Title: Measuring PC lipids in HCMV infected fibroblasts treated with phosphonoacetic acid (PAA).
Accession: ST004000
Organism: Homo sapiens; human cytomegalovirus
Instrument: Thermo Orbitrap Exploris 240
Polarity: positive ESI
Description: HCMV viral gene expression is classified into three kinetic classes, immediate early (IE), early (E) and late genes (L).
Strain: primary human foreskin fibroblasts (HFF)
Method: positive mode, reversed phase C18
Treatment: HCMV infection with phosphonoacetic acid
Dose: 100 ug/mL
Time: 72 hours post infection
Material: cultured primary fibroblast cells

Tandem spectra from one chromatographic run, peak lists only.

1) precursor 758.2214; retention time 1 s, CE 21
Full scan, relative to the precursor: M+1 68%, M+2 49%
Large (> 30 %): 758.2211 | Medium (5–30 %): 149.0446 / 239.0948 / 281.0511 / 299.0612 / 355.0703 / 359.0284 / 415.0366 / 429.0862 / 503.1058 | Small (≤ 5 %): 131.0523 / 221.0845 / 225.0431 / 341.0180

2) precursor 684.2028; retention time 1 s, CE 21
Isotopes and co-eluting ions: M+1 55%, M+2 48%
Large (> 30 %): 429.0888 / 684.2029 | Medium (5–30 %): 73.0469 / 221.0845 / 225.0433 / 239.0946 / 341.0183 / 355.0708 / 359.0287 | Small (≤ 5 %): 72.0692 / 97.1156 / 149.0444 / 281.0488 / 285.0089

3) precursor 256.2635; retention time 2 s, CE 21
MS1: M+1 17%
Large (> 30 %): 256.2636 | Medium (5–30 %): 194.0090 | Small (≤ 5 %): 149.1889

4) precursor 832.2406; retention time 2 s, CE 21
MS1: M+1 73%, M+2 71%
Large (> 30 %): 355.0697 / 832.2396 | Medium (5–30 %): 133.0023 / 143.8905 / 221.0852 / 225.0424 / 281.0509 / 299.0616 / 359.0298 / 415.0362 / 429.0893 / 567.9302

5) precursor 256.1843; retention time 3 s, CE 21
Large (> 30 %): 256.1841 | Medium (5–30 %): 194.0095 | Small (≤ 5 %): 50.0203 / 122.0455 / 152.1340

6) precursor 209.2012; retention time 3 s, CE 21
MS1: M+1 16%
Large (> 30 %): 209.2011 | Small (≤ 5 %): 85.0525 / 94.0530 / 143.1228 / 149.0236 / 195.1367 / 206.7831

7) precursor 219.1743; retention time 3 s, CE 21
Large (> 30 %): 219.1743 | Medium (5–30 %): 85.0809 / 104.0708 / 112.9516

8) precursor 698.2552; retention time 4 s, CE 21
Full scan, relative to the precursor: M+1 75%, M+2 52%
Large (> 30 %): 698.2563 | Medium (5–30 %): 221.0847 / 221.9114 / 239.0955 / 266.0719 / 295.1030 / 299.0616 / 583.4269 / 632.8981 / 678.5983

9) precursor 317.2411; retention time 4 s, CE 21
Large (> 30 %): 102.1277 / 203.0849 | Medium (5–30 %): 56.9353 / 82.8741 / 85.0814 / 109.9934 / 299.1613

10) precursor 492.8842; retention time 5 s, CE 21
Large (> 30 %): 102.1277 / 203.0852 | Medium (5–30 %): 83.9415 / 90.9765 / 103.1313 / 158.9641 / 183.0809 / 198.1533 / 292.2334 / 435.3770 / 492.8860

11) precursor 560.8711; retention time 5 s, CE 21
Large (> 30 %): 86.0603 / 109.1222 / 131.9878 / 139.1538 / 158.9638 / 200.9449 / 218.0375 / 349.0594 / 419.0418 / 421.8792 / 424.8963

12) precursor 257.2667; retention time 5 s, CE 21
Large (> 30 %): 257.2669 | Medium (5–30 %): 123.0003 / 202.9404

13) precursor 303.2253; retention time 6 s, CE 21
Large (> 30 %): 102.1278 / 128.0935 / 228.9162 | Medium (5–30 %): 76.9380 / 76.9922 / 289.8847

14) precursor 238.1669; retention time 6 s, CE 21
Large (> 30 %): 202.0776 / 238.1671 | Medium (5–30 %): 131.0856 / 132.0888 / 205.9925

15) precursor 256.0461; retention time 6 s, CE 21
Large (> 30 %): 194.0094 / 202.0777 / 256.0457 | Medium (5–30 %): 76.9277 / 99.1246 / 171.9946 / 183.7893 / 203.0815

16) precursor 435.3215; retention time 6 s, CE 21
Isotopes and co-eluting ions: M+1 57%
Large (> 30 %): 202.0775 | Medium (5–30 %): 92.9167 / 100.0975 / 109.1029 / 361.8150

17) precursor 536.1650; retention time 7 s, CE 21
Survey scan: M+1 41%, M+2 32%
Large (> 30 %): 202.0778 / 299.0617 / 536.1644 | Medium (5–30 %): 70.0583 / 104.0490 / 141.1075 / 169.8861 / 175.7823 / 301.0730 / 415.0343

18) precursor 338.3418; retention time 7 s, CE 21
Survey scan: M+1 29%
Large (> 30 %): 202.0780 / 338.3412 | Medium (5–30 %): 55.0431 / 84.9995 / 154.8617 / 161.8683 / 162.8917 / 251.7589

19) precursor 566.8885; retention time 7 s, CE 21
Large (> 30 %): 202.0776 | Medium (5–30 %): 59.9663 / 65.9865 / 66.9989 / 203.0842 / 326.4028 / 328.9805 / 407.7019 / 520.6727

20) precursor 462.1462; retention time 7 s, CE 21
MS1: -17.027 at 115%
Large (> 30 %): 202.0776 | Medium (5–30 %): 52.3221 / 54.6745 / 56.4004 / 58.0142 / 62.5902 / 71.8250 / 76.3214 / 145.7615 / 147.0056 / 173.5542 / 389.4922

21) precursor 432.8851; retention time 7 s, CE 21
Large (> 30 %): 202.0783 | Medium (5–30 %): 98.9842 / 167.9450 / 203.0845 / 361.2412 / 413.9193 / 421.0441

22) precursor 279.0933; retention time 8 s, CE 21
Large (> 30 %): 149.0232 / 167.0340 / 202.0776 / 279.0933 | Medium (5–30 %): 57.0700 / 102.8601 / 128.0136 / 176.1507 / 223.0750 / 251.0701

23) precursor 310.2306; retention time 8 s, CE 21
Large (> 30 %): 202.0780 / 207.1859 / 310.2317 | Medium (5–30 %): 53.0253 / 107.8500 / 115.9618 / 117.8976 / 141.1761 / 149.9301 / 159.9408 / 198.8048 / 236.0849

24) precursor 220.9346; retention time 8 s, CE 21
Large (> 30 %): 90.9766 / 202.0780 | Medium (5–30 %): 127.8686

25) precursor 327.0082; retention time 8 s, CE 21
Large (> 30 %): 202.0777 | Medium (5–30 %): 59.0773 / 133.9655 / 138.9087 / 181.1569 / 247.2528 / 272.0038 / 277.7391 / 292.7412 / 305.2276

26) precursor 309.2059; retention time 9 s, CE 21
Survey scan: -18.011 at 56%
Large (> 30 %): 71.0511 / 169.9331 / 258.8824 / 260.1157 / 309.2059

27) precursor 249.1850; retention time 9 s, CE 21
Large (> 30 %): 249.1837 | Medium (5–30 %): 102.0104 / 165.8790 / 209.2631

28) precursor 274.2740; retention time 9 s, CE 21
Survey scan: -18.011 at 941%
Large (> 30 %): 274.2741 | Medium (5–30 %): 66.3027 / 73.7884 / 102.9954 / 107.3456 / 130.9985 / 134.1937 / 192.6267 / 205.7158

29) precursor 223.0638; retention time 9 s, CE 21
Large (> 30 %): 203.0856 / 223.0632 | Medium (5–30 %): 50.0803 / 74.0841 / 83.9088 / 93.9022 / 93.9514 / 109.9621 / 149.0231 / 194.8581

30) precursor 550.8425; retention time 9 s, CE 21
Large (> 30 %): 63.0596 / 80.9477 / 86.8996 / 183.0363 / 260.1720 / 382.3042

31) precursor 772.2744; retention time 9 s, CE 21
Large (> 30 %): 203.0849 | Medium (5–30 %): 186.7835 / 407.2718 / 428.4017 / 497.8304 / 643.9666 / 772.2694

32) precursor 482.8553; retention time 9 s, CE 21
Large (> 30 %): 68.0057 / 84.8792 / 136.9929 / 204.0138 / 214.1529 / 229.0277 / 248.2752 / 295.2802 / 475.0804

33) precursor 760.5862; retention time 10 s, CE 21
Large (> 30 %): 149.0450 / 184.0736 / 221.0846 / 281.0519 / 299.0613 / 300.0618 / 301.0597 / 355.0713 / 356.0720 / 357.0688 / 359.0295 / 431.0868 / 760.5837 | Medium (5–30 %): 361.0274

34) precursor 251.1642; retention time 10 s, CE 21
Large (> 30 %): 251.1642 | Medium (5–30 %): 98.9840 / 103.0618 / 109.1016 / 137.9119 / 142.0229 / 198.9238 / 223.0755

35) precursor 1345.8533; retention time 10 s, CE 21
Large (> 30 %): 203.0851 | Medium (5–30 %): 148.1964 / 153.0077 / 190.0080 / 212.9008 / 246.2080 / 495.7548 / 612.0001 / 700.0938

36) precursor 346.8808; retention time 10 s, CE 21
Large (> 30 %): 78.0328 / 78.0796 / 80.9479 / 247.8342 / 261.1133 / 300.3591 / 317.1718

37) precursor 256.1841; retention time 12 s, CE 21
Large (> 30 %): 256.1841 | Medium (5–30 %): 194.0093 | Small (≤ 5 %): 205.9093

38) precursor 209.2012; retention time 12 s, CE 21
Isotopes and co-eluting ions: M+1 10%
Large (> 30 %): 209.2011 | Medium (5–30 %): 203.0850 | Small (≤ 5 %): 52.0496 / 67.9714 / 111.8464 / 149.0231 / 205.9256

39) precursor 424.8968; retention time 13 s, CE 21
Large (> 30 %): 158.9642 / 365.1940 / 424.8967 | Medium (5–30 %): 65.8862 / 80.0954 / 90.9766 / 406.1599 / 407.0664

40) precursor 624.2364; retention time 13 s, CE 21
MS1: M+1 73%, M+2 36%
Large (> 30 %): 228.9111 / 239.0947 / 247.8440 / 314.7479 / 369.1224 / 391.8651 / 624.2354

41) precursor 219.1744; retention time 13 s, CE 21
Large (> 30 %): 219.1743 | Medium (5–30 %): 49.9151 / 77.1116 / 82.9450 / 120.1235 / 124.8506 / 147.1168 / 184.8105

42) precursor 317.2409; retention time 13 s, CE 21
Large (> 30 %): 102.1278 / 203.0850 | Medium (5–30 %): 81.8840 / 133.0539 / 207.9750 / 211.1698 / 237.0946

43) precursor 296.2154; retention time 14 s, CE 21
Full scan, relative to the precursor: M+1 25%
Large (> 30 %): 207.1858 / 296.2154 | Medium (5–30 %): 51.9109 / 90.9767 / 125.1074 / 158.0723 / 159.0571

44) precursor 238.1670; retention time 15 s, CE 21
Large (> 30 %): 203.0855 / 238.1671 | Medium (5–30 %): 70.0331 / 79.9543 / 107.1444 / 131.0855 / 132.0890 / 194.7776

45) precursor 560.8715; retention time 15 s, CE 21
Large (> 30 %): 189.1638 / 222.7770 / 233.0332 / 247.1571 / 266.8062 / 322.1950 / 500.7636 / 529.0849

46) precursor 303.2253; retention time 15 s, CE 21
Large (> 30 %): 102.1279 / 174.8073 / 231.9264 / 294.7759

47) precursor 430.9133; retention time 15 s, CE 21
Large (> 30 %): 158.9641 / 203.0858 | Medium (5–30 %): 64.9776 / 68.8856 / 110.1260 / 117.1327 / 208.9537 / 264.0634 / 307.9223 / 349.8406

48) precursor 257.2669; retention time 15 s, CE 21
Large (> 30 %): 257.2672 | Medium (5–30 %): 83.9776 / 190.0527 / 255.0360

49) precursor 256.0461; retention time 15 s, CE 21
Large (> 30 %): 194.0097 / 203.0849 / 256.0457 | Medium (5–30 %): 142.1340 / 176.9001

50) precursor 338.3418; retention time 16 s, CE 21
Large (> 30 %): 203.0854 / 338.3419 | Medium (5–30 %): 159.9810 / 225.2302 / 256.2638 / 271.7423

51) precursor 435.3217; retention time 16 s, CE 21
Large (> 30 %): 57.0437 / 58.6136 / 73.0650 / 75.2802 / 87.6888 / 103.0458 / 103.1617 / 111.5797 / 291.4052 / 429.5569

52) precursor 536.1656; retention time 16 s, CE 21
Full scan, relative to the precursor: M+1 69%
Large (> 30 %): 63.9132 / 66.8921 / 210.8958 / 276.9313 / 299.0615 / 381.2002 / 434.8974 / 504.4994 / 536.1647 | Medium (5–30 %): 301.6791

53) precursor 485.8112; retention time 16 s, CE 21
Large (> 30 %): 203.0858 | Medium (5–30 %): 53.9801 / 111.8536 / 172.8031 / 456.2532

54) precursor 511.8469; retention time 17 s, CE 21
Large (> 30 %): 89.9960 / 161.0973 / 221.0398 / 496.6903 / 508.0914

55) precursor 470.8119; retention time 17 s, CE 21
Large (> 30 %): 203.0856 | Medium (5–30 %): 108.1377 / 242.2664 / 378.8609

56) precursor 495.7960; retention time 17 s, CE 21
Large (> 30 %): 203.0851 | Medium (5–30 %): 57.9680 / 423.0428 / 424.9032 / 491.2030

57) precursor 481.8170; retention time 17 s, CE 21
Large (> 30 %): 203.0850 | Medium (5–30 %): 61.9621 / 123.0966 / 211.2617 / 267.3037 / 274.0790 / 294.1322 / 303.9574 / 319.8452

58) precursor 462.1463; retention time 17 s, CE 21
Large (> 30 %): 203.0858 | Medium (5–30 %): 55.9698 / 140.8364 / 458.8550

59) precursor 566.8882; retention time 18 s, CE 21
Large (> 30 %): 75.1221 / 76.1576 / 117.3284 / 125.1243 / 131.6380 / 315.6844 / 367.1368

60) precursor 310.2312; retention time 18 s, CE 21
Large (> 30 %): 207.1858 / 310.2309 | Medium (5–30 %): 74.0201 / 76.9862 / 105.9852 / 134.0810 / 171.9700 / 181.0747 / 207.8491 / 215.1044 / 250.2005

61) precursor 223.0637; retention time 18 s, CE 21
Large (> 30 %): 149.0235 / 203.0850 / 223.0631

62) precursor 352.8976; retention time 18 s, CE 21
Large (> 30 %): 203.0856 | Medium (5–30 %): 152.9619 / 295.7422

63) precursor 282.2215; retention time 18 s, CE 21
Large (> 30 %): 203.0852 / 282.2210 | Medium (5–30 %): 65.0790 / 77.0317 / 124.0880 / 205.9463 / 258.7318

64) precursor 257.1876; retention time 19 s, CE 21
Large (> 30 %): 257.1874 | Medium (5–30 %): 80.8833 / 142.0727 / 161.1444 / 183.9355 / 194.0102

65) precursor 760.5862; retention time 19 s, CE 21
Large (> 30 %): 149.0449 / 184.0734 / 202.0777 / 281.0513 / 282.0522 / 299.0614 / 300.0625 / 301.0585 / 359.0281 / 417.0338 / 505.1077 / 760.5848 | Medium (5–30 %): 361.0276 / 503.1071

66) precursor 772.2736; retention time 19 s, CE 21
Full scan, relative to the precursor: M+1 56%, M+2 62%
Large (> 30 %): 202.0777 / 772.2726 | Medium (5–30 %): 89.8952 / 98.0981 / 122.8804 / 201.9879 / 496.0965 / 588.8118

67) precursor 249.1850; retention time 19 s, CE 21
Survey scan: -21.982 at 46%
Large (> 30 %): 202.0776 / 249.1840 | Medium (5–30 %): 66.9377 / 84.0335 / 142.1012 / 231.1738

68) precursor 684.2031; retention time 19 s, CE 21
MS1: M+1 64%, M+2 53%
Large (> 30 %): 429.0886 / 684.2028 | Medium (5–30 %): 73.0469 / 202.0775 / 221.0852 / 225.0431 / 239.0945 / 341.0179 / 355.0696 / 359.0286 | Small (≤ 5 %): 203.0833 / 281.0510 / 299.0611 / 397.0889

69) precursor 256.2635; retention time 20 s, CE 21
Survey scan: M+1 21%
Large (> 30 %): 256.2635 | Medium (5–30 %): 194.0093 / 202.0777 | Small (≤ 5 %): 52.9234 / 69.8817 / 179.9263 / 188.2440

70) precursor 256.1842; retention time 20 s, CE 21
Large (> 30 %): 256.1841 | Medium (5–30 %): 194.0093 / 202.0780 | Small (≤ 5 %): 166.1478 / 198.1373

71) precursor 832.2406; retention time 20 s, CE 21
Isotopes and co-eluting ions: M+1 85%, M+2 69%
Large (> 30 %): 355.0701 / 832.2406 | Medium (5–30 %): 149.0450 / 166.1268 / 202.0774 / 221.0844 / 239.0947 / 281.0506 / 299.0622 / 341.0180 / 359.0286 / 415.0388 / 429.0894 / 568.4734

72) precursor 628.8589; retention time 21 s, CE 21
Large (> 30 %): 202.0779 | Medium (5–30 %): 97.8612 / 103.1186 / 203.0847 / 356.9081 / 492.8858 / 523.2430 / 542.7678

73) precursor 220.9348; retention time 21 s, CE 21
Large (> 30 %): 90.9766 / 202.0780 | Medium (5–30 %): 66.9348 / 154.0981 / 199.2344 / 203.0840 / 217.7565 / 220.9349

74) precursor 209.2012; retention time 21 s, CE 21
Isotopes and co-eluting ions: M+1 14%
Large (> 30 %): 209.2012 | Medium (5–30 %): 203.0858 | Small (≤ 5 %): 46.9686 / 58.9738 / 112.1174

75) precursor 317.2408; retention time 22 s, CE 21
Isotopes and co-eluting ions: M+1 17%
Large (> 30 %): 56.0295 / 77.8729 / 102.1278 / 115.0630 / 150.9747 / 264.2628

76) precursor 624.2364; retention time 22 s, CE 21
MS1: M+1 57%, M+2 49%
Large (> 30 %): 203.0857 | Medium (5–30 %): 68.0229 / 133.0523 / 143.8293 / 194.2190 / 219.7535 / 257.0239 / 295.1036 / 492.7438 / 624.2347

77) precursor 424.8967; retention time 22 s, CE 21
Large (> 30 %): 158.9640 / 288.9219 / 424.8955 | Medium (5–30 %): 102.9742

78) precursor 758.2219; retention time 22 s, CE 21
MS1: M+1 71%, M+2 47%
Large (> 30 %): 758.2216 | Medium (5–30 %): 149.0449 / 221.0845 / 225.0430 / 239.0948 / 281.0512 / 299.0613 / 355.0687 / 359.0280 / 415.0363 / 429.0880 / 503.1067 | Small (≤ 5 %): 167.0550 / 285.0107

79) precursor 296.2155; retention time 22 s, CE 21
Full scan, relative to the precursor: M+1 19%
Large (> 30 %): 203.0860 / 207.1854 / 296.2155 | Medium (5–30 %): 90.9765 / 99.0760 / 125.1074 / 157.8588 / 177.2088

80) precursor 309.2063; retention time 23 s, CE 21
Large (> 30 %): 55.4546 / 63.3542 / 66.0962 / 89.1896 / 96.8799 / 129.3447 / 309.2055

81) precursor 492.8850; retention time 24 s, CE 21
Large (> 30 %): 102.1276 / 203.0854 | Medium (5–30 %): 55.9154 / 70.0124 / 97.8732 / 158.9642 / 439.7764 / 492.8842

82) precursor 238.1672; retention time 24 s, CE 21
Large (> 30 %): 238.1671 | Medium (5–30 %): 83.9203 / 107.9611 / 131.0855 / 132.0891 / 180.9899 / 192.9949

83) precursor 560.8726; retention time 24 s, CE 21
Large (> 30 %): 60.0455 / 77.0089 / 89.9552 / 100.9805 / 152.9099 / 158.9641 / 183.9341 / 312.0543 / 350.1903 / 424.8947 / 459.2508

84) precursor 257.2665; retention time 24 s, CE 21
Large (> 30 %): 203.0856 / 257.2672 | Medium (5–30 %): 72.0734 / 110.1517 / 175.2253 / 195.0126

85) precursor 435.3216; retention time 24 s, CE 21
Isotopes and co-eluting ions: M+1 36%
Large (> 30 %): 109.8870 / 122.0072 / 130.1432 / 221.2459 / 279.3400 / 298.0883

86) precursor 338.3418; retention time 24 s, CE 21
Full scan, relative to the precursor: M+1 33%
Large (> 30 %): 338.3419 | Medium (5–30 %): 123.9767 / 135.9057 / 149.9712 / 198.8147 / 243.2958 / 249.8331 / 267.1289

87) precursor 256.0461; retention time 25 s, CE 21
Large (> 30 %): 194.0094 / 256.0458 | Medium (5–30 %): 78.9740 / 149.0335

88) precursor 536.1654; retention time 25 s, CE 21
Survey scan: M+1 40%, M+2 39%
Large (> 30 %): 61.9882 / 74.1048 / 111.1396 / 151.1612 / 281.0504 / 299.0641 / 386.8106 / 388.0929 / 536.1672

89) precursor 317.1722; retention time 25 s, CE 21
Large (> 30 %): 102.1279 / 102.9685 / 134.0637 / 289.0250 / 317.1722

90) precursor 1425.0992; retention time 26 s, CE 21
Large (> 30 %): 191.1595 / 257.2521 / 730.4724 / 845.9248 / 1313.9218

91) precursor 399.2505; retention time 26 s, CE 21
Large (> 30 %): 59.0532 / 76.0165 / 86.9096 / 90.9457 / 90.9767 / 91.0779 / 97.9272
